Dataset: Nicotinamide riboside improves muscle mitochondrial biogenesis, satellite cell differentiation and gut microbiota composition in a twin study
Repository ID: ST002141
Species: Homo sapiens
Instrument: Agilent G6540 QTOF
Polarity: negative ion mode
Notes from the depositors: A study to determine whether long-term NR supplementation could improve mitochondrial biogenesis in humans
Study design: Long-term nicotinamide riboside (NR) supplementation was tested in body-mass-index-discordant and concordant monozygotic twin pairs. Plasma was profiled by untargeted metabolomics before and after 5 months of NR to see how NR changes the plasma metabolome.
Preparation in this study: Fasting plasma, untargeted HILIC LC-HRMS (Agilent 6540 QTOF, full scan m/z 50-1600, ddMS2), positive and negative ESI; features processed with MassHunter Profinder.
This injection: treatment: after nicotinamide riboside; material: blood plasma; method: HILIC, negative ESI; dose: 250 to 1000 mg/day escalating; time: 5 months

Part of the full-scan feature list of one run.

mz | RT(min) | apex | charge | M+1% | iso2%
426.989 | 7.11 | 8.3e2 | - | - | -
406.997 | 7.11 | 8.1e2 | - | - | -
316.988 | 7.13 | 9.6e2 | - | - | -
490.996 | 7.13 | 9.3e2 | - | - | -
348.998 | 7.14 | 8.7e2 | - | - | -
765.001 | 7.15 | 8.2e2 | - | - | -
367.000 | 7.16 | 8.9e2 | - | - | -
853.009 | 7.16 | 8.6e2 | - | - | -
570.992 | 7.16 | 8.5e2 | - | - | -
280.988 | 7.16 | 8.2e2 | - | - | -
546.997 | 7.17 | 9.9e2 | - | - | -
372.992 | 7.17 | 8.6e2 | - | - | -
433.000 | 7.19 | 1.0e3 | - | - | -
726.993 | 7.19 | 8.7e2 | - | - | -
437.001 | 7.19 | 8.1e2 | - | - | -
620.995 | 7.20 | 8.8e2 | - | - | -
470.996 | 7.20 | 8.7e2 | - | - | -
615.003 | 7.20 | 8.3e2 | - | - | -
384.993 | 7.21 | 9.9e2 | - | - | -
408.991 | 7.21 | 8.5e2 | - | - | -
268.988 | 7.22 | 1.0e3 | - | - | -
294.987 | 7.22 | 9.8e2 | - | - | -
418.996 | 7.22 | 8.6e2 | - | - | -
392.989 | 7.23 | 9.9e2 | - | - | -
500.996 | 7.23 | 9.4e2 | - | - | -
550.998 | 7.24 | 9.0e2 | - | - | -
452.996 | 7.24 | 9.0e2 | - | - | -
420.994 | 7.25 | 9.3e2 | - | - | -
416.996 | 7.26 | 8.9e2 | - | - | -
306.999 | 7.26 | 8.2e2 | - | - | -
532.995 | 7.27 | 9.5e2 | - | - | -
356.991 | 7.27 | 9.1e2 | - | - | -
586.996 | 7.27 | 8.7e2 | - | - | -
454.997 | 7.27 | 8.4e2 | - | - | -
434.998 | 7.27 | 8.3e2 | - | - | -
498.995 | 7.27 | 8.1e2 | - | - | -
531.000 | 7.28 | 9.9e2 | - | - | -
292.987 | 7.28 | 8.4e2 | - | - | -
595.000 | 7.28 | 8.1e2 | - | - | -
596.997 | 7.29 | 8.5e2 | - | - | -
518.997 | 7.29 | 8.2e2 | - | - | -
226.994 | 7.30 | 1.1e3 | - | - | -
522.992 | 7.30 | 1.1e3 | - | - | -
408.996 | 7.30 | 8.5e2 | - | - | -
422.996 | 7.31 | 9.6e2 | - | - | -
284.997 | 7.32 | 9.3e2 | - | - | -
503.000 | 7.32 | 9.1e2 | - | - | -
368.991 | 7.32 | 9.1e2 | - | - | -
378.999 | 7.32 | 9.1e2 | - | - | -
336.990 | 7.32 | 8.7e2 | - | - | -
259.001 | 7.32 | 8.7e2 | - | - | -
549.000 | 7.32 | 8.2e2 | - | - | -
432.995 | 7.33 | 1.2e3 | - | - | -
344.990 | 7.33 | 9.1e2 | - | - | -
600.995 | 7.33 | 8.2e2 | - | - | -
458.991 | 7.34 | 8.8e2 | - | - | -
268.987 | 7.35 | 1.2e3 | - | - | -
436.995 | 7.35 | 1.1e3 | - | - | -
470.998 | 7.36 | 9.3e2 | - | - | -
388.998 | 7.36 | 8.4e2 | - | - | -
268.990 | 7.36 | 8.1e2 | - | - | -
568.995 | 7.37 | 8.2e2 | - | - | -
318.985 | 7.39 | 1.1e3 | - | - | -
657.002 | 7.39 | 9.2e2 | - | - | -
456.995 | 7.39 | 9.1e2 | - | - | -
537.003 | 7.39 | 8.5e2 | - | - | -
637.000 | 7.39 | 8.3e2 | - | - | -
356.992 | 7.40 | 1.0e3 | - | - | -
256.986 | 7.40 | 9.4e2 | - | - | -
406.995 | 7.40 | 8.7e2 | - | - | -
502.992 | 7.41 | 1.0e3 | - | - | -
426.986 | 7.41 | 8.6e2 | - | - | -
258.999 | 7.41 | 8.3e2 | - | - | -
430.998 | 7.41 | 8.2e2 | - | - | -
484.996 | 7.42 | 8.7e2 | - | - | -
454.999 | 7.42 | 8.0e2 | - | - | -
522.990 | 7.43 | 9.6e2 | - | - | -
374.987 | 7.43 | 9.2e2 | - | - | -
516.997 | 7.43 | 8.7e2 | - | - | -
565.003 | 7.43 | 8.4e2 | - | - | -
540.996 | 7.44 | 1.0e3 | - | - | -
566.997 | 7.44 | 9.0e2 | - | - | -
370.995 | 7.46 | 8.6e2 | - | - | -
416.997 | 7.47 | 8.8e2 | - | - | -
382.996 | 7.47 | 8.3e2 | - | - | -
374.992 | 7.48 | 1.0e3 | - | - | -
408.992 | 7.48 | 8.9e2 | - | - | -
468.995 | 7.49 | 8.7e2 | - | - | -
438.994 | 7.49 | 8.6e2 | - | - | -
488.999 | 7.50 | 9.0e2 | - | - | -
384.992 | 7.50 | 8.9e2 | - | - | -
520.992 | 7.50 | 8.7e2 | - | - | -
309.001 | 7.51 | 1.3e3 | - | - | -
352.993 | 7.51 | 1.2e3 | - | - | -
434.995 | 7.51 | 9.0e2 | - | - | -
472.994 | 7.51 | 8.3e2 | - | - | -
262.995 | 7.51 | 8.1e2 | - | - | -
352.998 | 7.52 | 1.1e3 | - | - | -
342.990 | 7.52 | 8.2e2 | - | - | -
474.993 | 7.52 | 8.2e2 | - | - | -
